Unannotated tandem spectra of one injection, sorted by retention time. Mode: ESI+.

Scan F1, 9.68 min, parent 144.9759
103.9519 [30]
121.9647 [999]
123.9657 [63]
131.9605 [488]

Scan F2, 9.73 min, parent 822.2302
80.9468 [298]
191.1396 [269]
262.9970 [279]
321.1364 [356]
423.2720 [317]
506.9895 [336]
617.4459 [404]
648.9758 [307]
737.9210 [356]
749.5425 [307]
783.1844 [307]
820.0812 [307]
820.5963 [951]
822.2325 [999]

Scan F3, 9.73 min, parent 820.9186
151.1123 [586]
186.1270 [782]
262.9964 [564]
371.0995 [782]
373.3469 [543]
437.8630 [608]
467.3161 [586]
474.3143 [738]
481.1960 [651]
646.4238 [803]
817.4456 [999]
818.5737 [695]
819.1967 [608]
820.9172 [738]

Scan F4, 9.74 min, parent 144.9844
121.9650 [999]
122.9747 [45]
123.9651 [48]
131.9595 [465]
132.9657 [34]
133.9586 [27]
144.9808 [229]

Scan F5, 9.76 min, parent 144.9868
121.9641 [999]
131.9614 [366]

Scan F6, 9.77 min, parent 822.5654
108.0855 [77]
117.0881 [82]
263.1242 [67]
321.1913 [64]
330.9026 [77]
481.2107 [80]
487.7007 [105]
612.8927 [72]
632.9143 [72]
641.9402 [87]
778.5296 [77]
802.8831 [74]
818.6183 [98]
822.5700 [999]

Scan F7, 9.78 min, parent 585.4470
173.0806 [46]
190.9036 [63]
247.0097 [59]
251.0878 [58]
390.3075 [45]
415.0135 [45]
455.2392 [45]
475.9801 [51]
477.0253 [44]
522.0184 [44]
529.3857 [46]
558.0219 [58]
583.2648 [48]
585.4499 [999]

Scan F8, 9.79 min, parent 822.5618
80.9466 [129]
175.1284 [100]
193.0841 [97]
267.1850 [185]
370.7530 [100]
422.7675 [94]
438.2841 [106]
447.2917 [94]
586.0086 [91]
661.4589 [97]
811.0592 [109]
820.0751 [129]
820.5881 [153]
822.5645 [999]

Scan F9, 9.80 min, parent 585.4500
80.9457 [20]
190.0514 [16]
190.9005 [19]
195.0607 [19]
246.9265 [17]
248.8571 [24]
251.8593 [18]
258.8824 [17]
291.1480 [25]
529.3807 [36]
530.3961 [38]
559.0061 [19]
583.2581 [19]
585.4506 [999]

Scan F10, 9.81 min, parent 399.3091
111.0103 [88]
115.9614 [174]
117.9584 [77]
123.0408 [77]
126.9660 [111]
149.9820 [77]
157.0204 [83]
262.8913 [91]
285.9649 [83]
316.9406 [100]
355.2051 [74]
367.9948 [94]
369.0124 [71]
399.3083 [999]

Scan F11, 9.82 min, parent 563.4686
125.0194 [113]
149.0521 [120]
163.1192 [120]
191.1051 [188]
198.9829 [123]
209.1152 [999]
220.1034 [144]
237.1133 [530]
238.1126 [161]
293.1772 [421]
310.3165 [161]
507.4094 [304]
561.3021 [168]
563.4681 [588]

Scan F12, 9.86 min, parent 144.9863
103.9544 [21]
121.9650 [999]
123.9650 [29]
131.9618 [398]

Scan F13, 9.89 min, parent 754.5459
99.0778 [227]
233.1543 [150]
442.4967 [142]
468.2162 [150]
575.3695 [154]
590.9175 [146]
696.1615 [142]
747.9175 [154]
751.0314 [179]
751.0989 [146]
752.0586 [162]
752.5674 [223]
753.0353 [162]
754.5506 [999]

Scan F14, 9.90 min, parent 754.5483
80.9381 [99]
156.0713 [105]
207.0426 [102]
261.1441 [102]
401.2086 [89]
416.7666 [121]
489.3354 [109]
556.4376 [131]
751.4882 [153]
752.0482 [137]
752.5008 [109]
752.5721 [121]
752.7421 [124]
754.5505 [999]

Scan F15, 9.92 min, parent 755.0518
88.0535 [57]
111.0021 [59]
117.9562 [59]
123.0420 [57]
145.0126 [81]
181.0842 [96]
191.0326 [61]
248.8662 [87]
587.0086 [74]
739.0063 [65]
753.0761 [68]
753.4741 [76]
753.5408 [74]
755.0544 [999]

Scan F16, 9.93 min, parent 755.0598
157.1026 [63]
256.1657 [80]
285.2920 [66]
322.1454 [78]
361.1385 [68]
554.3885 [78]
700.3564 [66]
716.5713 [63]
719.2004 [83]
728.1624 [71]
747.4609 [63]
753.0189 [66]
753.5403 [88]
755.0520 [999]

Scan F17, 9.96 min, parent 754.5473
169.2024 [70]
205.0878 [70]
213.1116 [60]
222.0832 [58]
225.0991 [63]
266.1174 [75]
270.7191 [63]
271.1608 [65]
477.5755 [85]
526.2625 [58]
736.1762 [108]
750.2319 [80]
751.5044 [70]
754.5495 [999]

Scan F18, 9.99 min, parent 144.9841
103.9525 [25]
121.9659 [999]
122.0683 [31]
122.9696 [24]
123.9639 [55]
131.9617 [460]
133.9606 [42]
144.9804 [267]

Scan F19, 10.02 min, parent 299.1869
85.9971 [932]
97.1005 [800]
111.0769 [666]
174.9933 [800]
181.9553 [800]
182.9991 [932]
256.0877 [533]
257.1543 [566]
262.0776 [999]
297.1646 [666]

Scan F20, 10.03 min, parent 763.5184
98.0749 [100]
101.0690 [999]
102.0731 [103]
123.0401 [82]
158.9708 [71]
173.0790 [115]
185.0197 [79]
186.1236 [112]
241.2467 [79]
277.1783 [73]
322.7183 [76]
577.3987 [106]
731.5117 [91]
760.3067 [91]

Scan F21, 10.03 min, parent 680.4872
104.9895 [272]
230.1359 [215]
251.0539 [281]
383.1436 [561]
429.2020 [248]
439.1965 [281]
495.2586 [999]
496.2716 [206]
551.3329 [339]
607.3892 [231]
608.3988 [405]
663.4621 [636]
663.5585 [314]
664.4680 [710]

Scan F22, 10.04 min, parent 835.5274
173.0798 [999]
174.0776 [63]
305.8727 [70]
363.9214 [63]
383.2974 [99]
387.2425 [63]
409.2584 [63]
457.2917 [72]
608.2852 [68]
685.4401 [68]
831.5566 [77]
831.8990 [165]
832.2419 [61]
833.5762 [144]

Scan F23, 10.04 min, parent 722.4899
327.0759 [54]
383.1449 [74]
439.2101 [59]
454.3008 [39]
495.2718 [123]
496.2781 [69]
551.3414 [76]
607.4036 [77]
608.3931 [74]
663.4516 [191]
664.4621 [109]
685.4340 [999]
686.4360 [181]
719.5150 [42]

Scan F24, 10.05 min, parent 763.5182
101.0695 [999]
102.0674 [183]
285.1284 [77]
318.9512 [69]
389.2399 [64]
409.2962 [125]
411.9361 [127]
495.2659 [66]
531.2681 [80]
760.5512 [74]
761.0513 [117]
761.2770 [77]
761.9657 [101]
763.5120 [77]

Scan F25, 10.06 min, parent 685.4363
665.4637 [6]
685.4367 [999]

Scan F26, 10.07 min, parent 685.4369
685.4371 [999]

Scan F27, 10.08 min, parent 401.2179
113.0756 [124]
115.9649 [169]
271.1121 [124]
278.0797 [131]
309.1704 [111]
325.6541 [107]
352.6725 [373]
353.1848 [360]
353.6851 [501]
354.1748 [346]
357.9940 [100]
360.1924 [235]
381.7028 [104]
399.3053 [999]

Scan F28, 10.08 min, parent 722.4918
336.9742 [24]
439.2031 [51]
495.2662 [99]
496.2673 [43]
549.7111 [22]
551.3268 [102]
607.3885 [86]
608.3996 [45]
663.4551 [190]
664.4615 [71]
685.3376 [22]
685.4365 [999]
686.4386 [260]
703.4543 [24]

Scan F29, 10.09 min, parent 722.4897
278.9259 [29]
327.0691 [46]
383.1320 [36]
439.2037 [52]
495.2580 [111]
551.3331 [61]
552.3281 [66]
607.3865 [57]
608.4008 [62]
663.4600 [109]
664.4535 [95]
685.4346 [999]
686.4411 [311]
686.5057 [40]

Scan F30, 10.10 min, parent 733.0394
217.1010 [128]
317.1822 [97]
357.8975 [153]
366.2397 [103]
405.0166 [119]
415.9346 [91]
536.0056 [100]
551.3300 [97]
608.4022 [94]
664.4551 [91]
688.4528 [157]
730.4902 [91]
731.5186 [194]
733.0365 [999]

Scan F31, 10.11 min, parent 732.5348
175.1269 [68]
177.1236 [90]
206.1369 [82]
216.0872 [79]
247.8293 [101]
402.3362 [101]
492.9784 [77]
550.7041 [74]
688.4456 [88]
711.1642 [90]
729.9612 [104]
730.5466 [82]
730.7031 [85]
732.5378 [999]

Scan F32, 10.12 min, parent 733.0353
101.0910 [66]
173.1113 [90]
247.1572 [90]
255.1231 [66]
372.1830 [85]
459.3455 [74]
473.9537 [82]
564.9815 [77]
633.4613 [93]
692.7695 [79]
729.6366 [88]
730.8596 [115]
731.0597 [93]
733.0392 [999]

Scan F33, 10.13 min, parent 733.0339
173.0755 [68]
215.1446 [59]
252.1048 [89]
281.1493 [61]
415.9446 [71]
436.2813 [73]
508.1932 [59]
648.0194 [66]
670.0562 [61]
705.0125 [64]
729.4659 [71]
730.2684 [80]
730.5672 [71]
733.0369 [999]

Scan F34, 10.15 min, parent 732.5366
150.9839 [256]
181.1214 [248]
216.0195 [272]
234.9975 [215]
322.2167 [264]
335.2617 [215]
342.2290 [215]
418.0258 [256]
503.3230 [248]
684.6558 [223]
688.4630 [314]
701.5997 [239]
730.1605 [248]
732.5440 [999]

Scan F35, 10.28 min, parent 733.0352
117.0901 [47]
241.2526 [47]
277.7192 [37]
307.9516 [85]
345.0283 [40]
401.0005 [41]
454.9476 [38]
476.3344 [37]
494.0050 [37]
517.2695 [37]
644.1091 [36]
670.8193 [44]
730.5640 [47]
733.0364 [999]

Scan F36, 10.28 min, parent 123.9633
108.0532 [333]
116.9710 [361]
123.9655 [999]

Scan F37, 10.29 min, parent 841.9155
267.1751 [85]
344.8991 [93]
360.2547 [85]
423.2570 [85]
612.9076 [88]
641.4485 [77]
817.8890 [74]
821.5880 [93]
838.0563 [77]
839.5870 [117]
839.9240 [130]
840.0953 [90]
840.2993 [151]
841.9168 [999]

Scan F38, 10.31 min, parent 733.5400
162.0381 [87]
215.1299 [71]
437.3512 [92]
489.0115 [90]
496.3311 [118]
512.1133 [71]
558.3722 [82]
641.4247 [87]
659.1658 [80]
701.3906 [78]
730.5511 [122]
730.8215 [127]
731.0578 [104]
733.5312 [999]

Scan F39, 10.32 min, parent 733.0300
142.1738 [47]
335.7607 [67]
338.9630 [62]
415.9308 [44]
454.9695 [60]
667.9963 [50]
691.0207 [52]
728.4974 [45]
729.1414 [54]
730.0872 [52]
730.5657 [62]
730.6934 [49]
731.4372 [57]
733.0381 [999]

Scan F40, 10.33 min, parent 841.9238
341.2224 [88]
408.2631 [72]
480.3258 [91]
696.8268 [88]
762.5352 [72]
806.0352 [75]
812.0677 [75]
835.6014 [109]
838.3142 [75]
839.0671 [72]
839.2238 [165]
839.5783 [96]
840.0883 [195]
841.9252 [999]

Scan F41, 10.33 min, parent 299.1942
80.9465 [600]
90.9753 [699]
111.0787 [575]
119.0889 [450]
132.0905 [675]
132.9746 [524]
197.0872 [849]
198.9536 [549]
253.1706 [999]
256.1452 [524]
283.1801 [549]

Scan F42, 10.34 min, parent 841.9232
267.1802 [73]
287.0530 [73]
299.1961 [80]
458.8065 [76]
607.4001 [87]
739.5145 [76]
799.8120 [85]
833.8878 [82]
837.3170 [71]
839.0815 [82]
839.9301 [134]
840.1106 [78]
840.2603 [125]
841.9172 [999]

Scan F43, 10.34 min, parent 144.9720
117.9771 [21]
121.9649 [999]
123.9661 [57]
131.9618 [302]

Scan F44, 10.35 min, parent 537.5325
113.0582 [81]
181.0911 [81]
187.1180 [79]
253.0733 [79]
281.2984 [247]
282.2820 [999]
283.2887 [396]
297.1467 [81]
299.3051 [114]
471.7932 [109]
480.1751 [73]
535.1703 [84]
535.3256 [100]
537.5399 [744]

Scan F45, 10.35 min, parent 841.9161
221.1167 [75]
247.8340 [89]
305.1100 [100]
347.1062 [89]
370.9661 [72]
512.9810 [78]
530.8954 [69]
600.1517 [78]
679.4601 [94]
745.1734 [72]
781.7025 [97]
839.5719 [72]
840.2755 [72]
841.9183 [999]

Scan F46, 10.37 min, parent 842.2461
99.0792 [129]
123.0409 [132]
175.1332 [86]
208.1396 [83]
209.0817 [116]
742.4471 [116]
754.7615 [89]
781.8267 [107]
797.1844 [104]
818.5137 [126]
820.2544 [110]
838.9297 [98]
839.9923 [86]
842.2502 [999]

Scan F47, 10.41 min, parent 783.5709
115.9628 [94]
226.9513 [94]
243.0559 [101]
251.0964 [118]
299.2287 [98]
310.1980 [98]
340.1696 [118]
548.3558 [148]
559.5090 [121]
620.9122 [138]
668.8712 [94]
739.0084 [98]
781.0919 [148]
783.5706 [999]

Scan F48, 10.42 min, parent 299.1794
89.0566 [47]
90.9751 [78]
197.0807 [44]
218.9422 [34]
232.0643 [34]
233.0102 [38]
271.1162 [42]
295.9782 [36]
297.1575 [36]
297.2329 [70]
299.1817 [999]

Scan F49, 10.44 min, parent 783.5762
160.9992 [58]
175.0322 [65]
217.0844 [67]
281.1802 [62]
328.2686 [90]
357.2849 [69]
435.2324 [60]
615.3326 [60]
638.8687 [75]
739.0072 [95]
780.0670 [73]
780.5373 [103]
782.0587 [77]
783.5750 [999]

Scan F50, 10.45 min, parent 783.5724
267.1508 [76]
339.0423 [82]
398.9804 [97]
400.2602 [76]
441.8440 [100]
507.1450 [103]
719.8297 [103]
726.4922 [85]
761.2112 [82]
780.2390 [79]
781.6181 [76]
781.7701 [103]
782.0369 [112]
783.5740 [999]

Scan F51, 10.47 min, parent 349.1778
97.0997 [459]
111.0829 [783]
179.1031 [567]
181.9469 [594]
190.0438 [432]
213.0077 [486]
263.0896 [594]
282.9070 [594]
303.1898 [702]
346.9621 [432]
346.9988 [540]
347.0293 [459]
347.1751 [999]
347.2107 [567]

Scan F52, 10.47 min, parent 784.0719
163.0773 [85]
474.1861 [79]
650.8019 [79]
709.3737 [71]
729.5461 [71]
730.8704 [71]
738.5070 [104]
738.7531 [90]
781.2045 [120]
781.5782 [93]
781.6262 [77]
782.2782 [79]
782.5666 [90]
784.0721 [999]

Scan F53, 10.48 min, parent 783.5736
81.0223 [69]
214.1544 [78]
235.1344 [53]
357.2792 [53]
361.1622 [53]
377.2422 [55]
503.3301 [59]
725.1603 [53]
729.4818 [55]
733.9938 [61]
738.7319 [72]
739.2614 [55]
782.0506 [160]
783.5746 [999]

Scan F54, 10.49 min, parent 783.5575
124.0893 [67]
209.0656 [69]
269.1325 [53]
283.0059 [49]
293.1976 [74]
380.2480 [88]
503.3251 [49]
613.1201 [51]
765.1725 [53]
780.6209 [56]
781.0898 [99]
781.8644 [67]
782.0553 [60]
783.5682 [999]

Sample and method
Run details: blank injection
